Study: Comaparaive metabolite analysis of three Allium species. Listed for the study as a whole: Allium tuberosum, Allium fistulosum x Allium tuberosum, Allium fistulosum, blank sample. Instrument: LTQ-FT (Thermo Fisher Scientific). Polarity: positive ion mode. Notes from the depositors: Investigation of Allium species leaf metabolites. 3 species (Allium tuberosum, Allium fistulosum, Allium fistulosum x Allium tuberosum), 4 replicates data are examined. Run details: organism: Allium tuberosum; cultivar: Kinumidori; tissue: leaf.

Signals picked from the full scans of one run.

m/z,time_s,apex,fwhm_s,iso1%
759.555,2825,1.6e4,38,-
716.541,2825,1.3e4,16,-
1124.726,2825,1.2e4,15,-
308.001,2826,4.0e4,44,-
810.941,2826,2.5e4,9,-
280.249,2826,2.3e4,13,-
345.283,2826,1.6e4,36,-
608.271,2826,1.3e4,17,-
694.469,2828,2.1e4,13,-
599.413,2828,1.6e4,10,-
565.406,2828,1.4e4,9,-
613.178,2828,1.2e4,17,-
249.206,2829,3.1e4,32,-
652.422,2829,2.5e4,7,-
464.125,2829,2.2e4,20,-
1123.721,2829,1.7e4,29,-
810.875,2829,1.5e4,17,-
635.433,2831,3.7e4,39,-
371.102,2831,2.8e4,97,-
634.412,2831,1.4e4,10,-
389.113,2832,4.2e4,9,-
618.426,2832,2.0e4,16,-
410.763,2832,1.2e4,13,-
758.556,2834,3.0e4,65,-
631.400,2834,1.7e4,38,-
376.027,2834,1.3e4,16,-
628.185,2835,2.1e4,39,-
1495.685,2835,1.6e4,51,-
785.597,2835,1.6e4,38,-
519.133,2835,1.5e4,38,-
811.442,2835,1.5e4,39,-
868.066,2835,1.2e4,14,-
783.546,2837,6.5e4,35,27
1160.759,2837,1.3e4,16,-
864.271,2837,1.3e4,7,-
812.422,2838,1.5e4,12,-
744.557,2838,1.4e4,62,-
719.454,2838,1.4e4,9,-
758.556,2839,3.4e4,7,-
610.296,2839,3.3e4,27,-
540.605,2839,2.4e4,94,-
465.136,2839,1.3e4,17,-
389.113,2841,3.9e4,19,-
537.160,2841,2.0e4,29,-
1140.699,2841,1.6e4,13,-
380.037,2842,2.4e4,9,-
704.489,2844,3.4e4,13,-
628.178,2844,1.3e4,9,-
662.442,2845,5.1e4,13,36
464.125,2845,2.0e4,9,-
785.597,2845,1.4e4,16,-
760.592,2845,1.3e4,33,-
540.940,2847,2.2e4,70,-
480.152,2847,1.2e4,51,-
249.206,2848,2.4e4,6,-
785.582,2849,5.3e4,154,-
687.187,2849,1.8e4,23,-
611.279,2849,1.7e4,17,-
1159.757,2849,1.5e4,47,-
308.001,2851,4.1e4,62,-
758.554,2851,2.4e4,17,52
850.257,2851,1.9e4,53,-
469.355,2852,5.6e4,130,-
784.563,2852,3.7e4,117,-
810.888,2852,2.1e4,22,54
782.467,2852,1.2e4,32,-
810.940,2854,2.3e4,19,-
1102.670,2854,1.3e4,64,-
464.125,2855,1.8e4,12,-
1126.694,2855,1.5e4,17,-
1201.707,2855,1.3e4,17,-
783.594,2857,8.1e4,180,-
463.138,2857,4.0e4,14,-
538.157,2857,2.3e4,100,-
249.206,2857,2.3e4,10,-
611.159,2857,1.9e4,19,-
1124.727,2857,1.5e4,6,-
460.416,2858,1.9e4,43,-
815.218,2860,1.5e4,23,-
465.122,2860,1.4e4,36,-
309.998,2861,3.3e4,19,-
779.571,2861,1.9e4,66,-
643.244,2861,1.7e4,7,-
784.550,2861,1.5e4,16,-
482.156,2861,1.2e4,7,-
811.442,2861,1.2e4,27,-
981.271,2862,2.2e4,9,-
810.875,2862,2.1e4,53,-
601.428,2862,1.8e4,11,-
630.204,2864,1.4e4,60,-
649.128,2865,1.7e4,10,-
1390.912,2865,1.5e4,9,-
810.454,2865,1.3e4,69,-
782.627,2867,1.8e4,94,-
681.591,2867,1.7e4,10,-
540.146,2867,1.4e4,23,-
538.142,2867,1.3e4,75,-
851.257,2867,1.2e4,49,-
617.516,2868,2.4e4,43,-
810.373,2870,2.0e4,36,-
266.233,2870,1.7e4,30,-
717.514,2870,1.4e4,20,-
782.503,2871,4.1e4,147,-
575.107,2871,2.2e4,13,-
636.437,2871,2.1e4,20,-
1393.865,2871,1.7e4,50,-
628.212,2871,1.3e4,17,-
390.113,2871,1.2e4,19,-
820.530,2871,1.2e4,17,-
783.546,2872,7.1e4,13,-
617.423,2872,3.2e4,72,-
1123.721,2872,2.3e4,21,48
464.125,2872,2.1e4,17,-
378.040,2874,5.2e4,13,-
811.406,2874,3.5e4,136,-
249.206,2874,2.5e4,64,-
553.263,2874,1.7e4,23,-
541.276,2874,1.5e4,31,-
816.216,2874,1.2e4,10,-
568.193,2875,5.9e4,167,-
784.596,2875,3.4e4,182,-
382.030,2875,3.0e4,13,-
628.184,2875,1.7e4,8,-
743.195,2875,1.6e4,86,-
465.121,2875,1.4e4,21,-
556.157,2875,1.4e4,26,-
327.272,2875,1.3e4,47,-
594.159,2877,1.5e4,55,-
1094.862,2877,1.5e4,10,-
611.159,2877,1.5e4,11,-
601.427,2878,3.4e4,16,-
760.579,2878,2.8e4,92,-
410.763,2878,1.6e4,33,-
1391.914,2878,1.3e4,18,-
783.504,2880,2.1e4,76,-
958.653,2880,1.6e4,33,-
466.132,2880,1.5e4,10,-
470.359,2881,2.1e4,142,-
628.184,2881,1.5e4,10,-
642.327,2881,1.3e4,13,-
378.029,2882,4.6e4,34,-
602.431,2882,1.7e4,13,-
786.584,2882,1.5e4,11,-
644.209,2882,1.2e4,30,-
611.276,2884,1.2e4,11,-
463.126,2885,6.6e4,200,33
469.355,2887,4.9e4,19,-
1392.862,2887,4.3e4,210,-
463.139,2887,4.1e4,13,28
716.510,2887,2.6e4,38,-
818.417,2887,2.1e4,80,-
1201.708,2887,1.5e4,20,-
810.438,2888,3.2e4,184,74
266.233,2888,1.7e4,7,-
759.561,2888,1.4e4,17,-
782.606,2889,5.8e4,162,60
783.545,2891,5.9e4,18,-
686.190,2891,2.1e4,66,-
864.274,2891,1.6e4,11,-
611.159,2891,1.5e4,19,-
702.202,2892,1.7e4,67,-
786.606,2894,2.2e4,37,-
1140.700,2894,2.1e4,46,-
756.505,2894,1.5e4,14,-
702.231,2895,1.3e4,9,-
377.047,2895,1.2e4,30,-
758.548,2897,2.3e4,87,-
380.039,2897,2.2e4,11,-
1390.908,2897,1.3e4,13,-
1390.793,2898,2.3e4,37,-
553.263,2898,1.5e4,11,-
614.167,2898,1.4e4,13,-
759.593,2898,1.3e4,13,-
741.530,2899,2.9e4,44,-
1124.650,2899,2.7e4,157,65
1201.709,2899,1.8e4,48,-
1188.698,2901,2.2e4,25,-
601.428,2901,1.3e4,8,-
308.001,2902,4.6e4,18,-
554.169,2902,2.8e4,161,-
1391.797,2902,1.8e4,41,-
465.136,2902,1.7e4,50,-
569.193,2902,1.5e4,41,-
1126.694,2902,1.5e4,20,-
609.241,2904,1.8e4,14,-
611.278,2904,1.5e4,21,-
784.545,2904,1.3e4,6,-
371.102,2905,3.4e4,35,-
382.030,2905,3.1e4,34,-
810.940,2905,2.4e4,20,-
628.184,2905,2.0e4,26,-
756.486,2905,2.0e4,37,-
758.590,2909,1.8e4,85,-
481.158,2909,1.7e4,18,-
687.187,2909,1.6e4,25,-
537.143,2911,4.1e4,399,32
718.229,2911,1.9e4,34,-
464.125,2912,1.9e4,17,-
651.413,2912,1.8e4,10,-
1390.911,2912,1.2e4,17,-
612.170,2914,4.0e4,210,-
718.533,2914,2.2e4,107,-
772.480,2915,4.5e4,11,-
812.423,2915,2.1e4,27,-
820.530,2915,1.6e4,20,-
628.209,2915,1.6e4,30,-
641.574,2915,1.5e4,20,-
784.549,2915,1.3e4,11,-
609.242,2916,1.6e4,42,-
757.470,2916,1.5e4,42,-
465.122,2916,1.4e4,38,-
539.148,2918,4.7e4,421,-
463.139,2918,4.1e4,7,-
1066.244,2918,3.1e4,14,180
814.528,2918,2.8e4,7,-
924.276,2918,1.8e4,31,-
628.185,2918,1.7e4,10,-
644.209,2918,1.4e4,47,-
520.146,2918,1.2e4,27,-
631.192,2918,1.2e4,21,-
309.998,2919,4.2e4,75,-
716.510,2921,2.1e4,35,-
1067.581,2921,1.9e4,15,-
791.252,2922,1.5e4,31,-
811.442,2922,1.3e4,65,-
464.125,2923,1.6e4,10,-
649.127,2923,1.4e4,32,-
756.529,2925,8.2e4,13,-
810.888,2925,2.2e4,20,-
757.591,2925,2.1e4,103,-
618.426,2925,1.2e4,8,-
378.029,2926,4.4e4,23,-
717.514,2926,1.3e4,8,-
371.102,2928,2.7e4,11,-
810.454,2928,1.3e4,39,-
783.546,2929,4.3e4,14,-
810.874,2929,1.9e4,34,63
311.995,2929,1.7e4,54,-
464.125,2929,1.5e4,6,-
568.430,2929,1.4e4,15,-
715.514,2930,1.8e4,128,-
924.276,2930,1.8e4,15,-
467.125,2930,1.4e4,13,-
628.185,2932,2.0e4,27,-
1368.854,2932,1.2e4,8,-
1366.847,2933,5.9e4,169,-
541.284,2933,4.0e4,32,-
537.160,2933,2.4e4,105,-
608.270,2933,1.3e4,41,-
463.138,2935,4.1e4,84,-
1364.777,2935,3.0e4,52,-
760.592,2935,1.3e4,11,-
810.388,2936,1.8e4,24,82
345.283,2936,1.7e4,30,-
784.611,2938,1.3e4,6,-
308.001,2939,5.0e4,31,-
757.577,2939,4.1e4,153,-
371.102,2939,2.9e4,21,-
1126.696,2939,2.0e4,37,-
818.919,2939,1.8e4,18,-
628.211,2939,1.7e4,14,-
540.940,2939,1.6e4,20,-
1393.865,2939,1.6e4,27,-
609.314,2939,1.5e4,14,-
642.225,2939,1.4e4,10,-
382.030,2940,2.7e4,39,-
757.545,2942,7.8e4,138,-
610.297,2942,3.2e4,18,-
781.531,2942,2.6e4,7,-
1391.914,2942,1.3e4,8,-
1141.628,2942,1.3e4,27,-
781.538,2943,4.9e4,28,-
810.889,2943,2.2e4,24,-
1366.786,2943,1.5e4,20,-
553.264,2943,1.4e4,15,-
1365.893,2943,1.2e4,7,-
266.233,2945,1.8e4,15,-
756.587,2946,4.0e4,138,-
810.940,2946,2.4e4,97,-
816.217,2946,1.2e4,13,-
630.203,2949,2.0e4,31,-
794.514,2949,1.7e4,17,-
705.213,2949,1.4e4,13,-
864.274,2949,1.3e4,18,-
781.514,2950,1.3e4,8,-
1365.781,2952,2.5e4,45,-
464.125,2952,2.0e4,25,-
519.132,2952,1.8e4,74,-
660.426,2956,6.6e4,14,-
702.474,2956,4.8e4,14,-
541.284,2956,2.8e4,17,-
718.230,2956,1.6e4,21,-
783.547,2957,4.4e4,14,-
740.510,2957,1.4e4,14,-
1102.669,2957,1.3e4,41,-
1365.896,2957,1.3e4,32,-
1388.896,2959,1.7e4,44,-
818.515,2960,1.7e4,13,-
810.874,2960,1.7e4,22,-
611.159,2960,1.6e4,58,-
555.168,2960,1.2e4,39,-
810.606,2961,2.2e4,99,-
780.488,2961,1.8e4,70,-
540.939,2961,1.4e4,20,-
377.047,2961,1.2e4,24,-
380.038,2963,2.2e4,17,-
781.595,2963,1.7e4,60,-
378.030,2964,6.9e4,39,-
382.030,2966,2.8e4,27,-
379.045,2966,1.5e4,11,-
723.145,2966,1.4e4,11,-
811.442,2966,1.3e4,13,-
783.594,2967,4.6e4,39,-
309.998,2967,4.1e4,10,-
756.488,2967,2.2e4,72,46
818.919,2967,1.9e4,35,-
613.177,2967,1.5e4,20,-
759.563,2967,1.4e4,15,-
609.241,2967,1.2e4,18,-
308.001,2968,4.8e4,61,-
1389.899,2968,1.7e4,7,-
464.125,2970,2.0e4,18,-
1095.867,2970,1.8e4,13,-
311.995,2970,1.6e4,31,-
716.541,2970,1.3e4,20,-
327.272,2970,1.3e4,24,-
599.401,2971,2.6e4,25,-
611.159,2971,1.9e4,48,-
1139.730,2971,1.3e4,27,-
465.135,2973,2.3e4,21,-
249.206,2973,1.9e4,22,-
1364.891,2974,1.7e4,20,-
1390.909,2974,1.3e4,75,-
617.423,2975,5.5e4,27,49
345.283,2975,1.5e4,20,-
611.170,2978,8.5e4,529,-
782.544,2978,7.1e4,10,-
371.102,2978,2.6e4,34,-
631.194,2978,1.7e4,10,-
1188.201,2978,1.6e4,24,-
785.598,2978,1.3e4,27,-
464.125,2980,1.8e4,11,-
718.230,2981,1.9e4,28,-
628.185,2981,1.8e4,21,-
1200.700,2981,1.4e4,34,132
687.187,2982,1.8e4,22,-
1133.751,2982,1.5e4,43,-
583.417,2984,3.0e4,11,-
608.271,2984,2.0e4,15,-
1391.793,2984,1.7e4,8,-
811.610,2984,1.3e4,30,-
376.045,2985,7.5e4,6,-
309.998,2985,3.9e4,20,-
376.049,2985,2.6e4,7,-
470.359,2985,1.6e4,20,-
382.030,2987,2.8e4,20,-
818.515,2987,1.8e4,54,-
783.535,2988,1.8e4,24,-
1141.628,2988,1.4e4,94,-
797.167,2988,1.3e4,20,-
810.339,2988,1.3e4,32,-
381.037,2989,4.5e4,8,-
1093.850,2991,2.2e4,112,-
464.125,2991,1.7e4,20,-
756.506,2992,1.9e4,4,-
519.132,2992,1.5e4,24,-
1225.706,2994,1.7e4,24,-
810.454,2994,1.6e4,45,-
465.136,2994,1.5e4,14,-
1140.732,2994,1.3e4,18,-
780.591,2995,4.0e4,88,-
371.102,2995,3.6e4,24,-
309.998,2997,3.6e4,14,-
810.388,2997,2.0e4,11,95
820.531,2997,1.3e4,14,-
1101.667,2998,1.6e4,46,-
680.489,2999,2.5e4,17,-
1188.702,2999,1.6e4,25,-
249.207,2999,1.6e4,28,-
702.202,2999,1.5e4,24,-
1366.904,2999,1.3e4,11,-
628.185,3001,2.4e4,7,-
687.187,3001,1.6e4,14,-
266.233,3001,1.3e4,18,-
1388.779,3002,2.0e4,28,118
723.147,3002,1.8e4,16,-
816.218,3002,1.6e4,58,-
377.047,3002,1.5e4,14,-
783.628,3002,1.3e4,7,-
1139.621,3004,4.8e4,27,-
1069.851,3004,2.0e4,25,-
1140.593,3004,1.9e4,23,-
1102.667,3004,1.6e4,16,-
1147.086,3004,1.5e4,9,-
926.273,3004,1.5e4,8,-
1393.867,3004,1.3e4,8,-
540.605,3004,1.3e4,24,-
554.189,3004,1.2e4,13,-
538.150,3005,6.9e4,480,-
784.596,3005,2.3e4,37,-
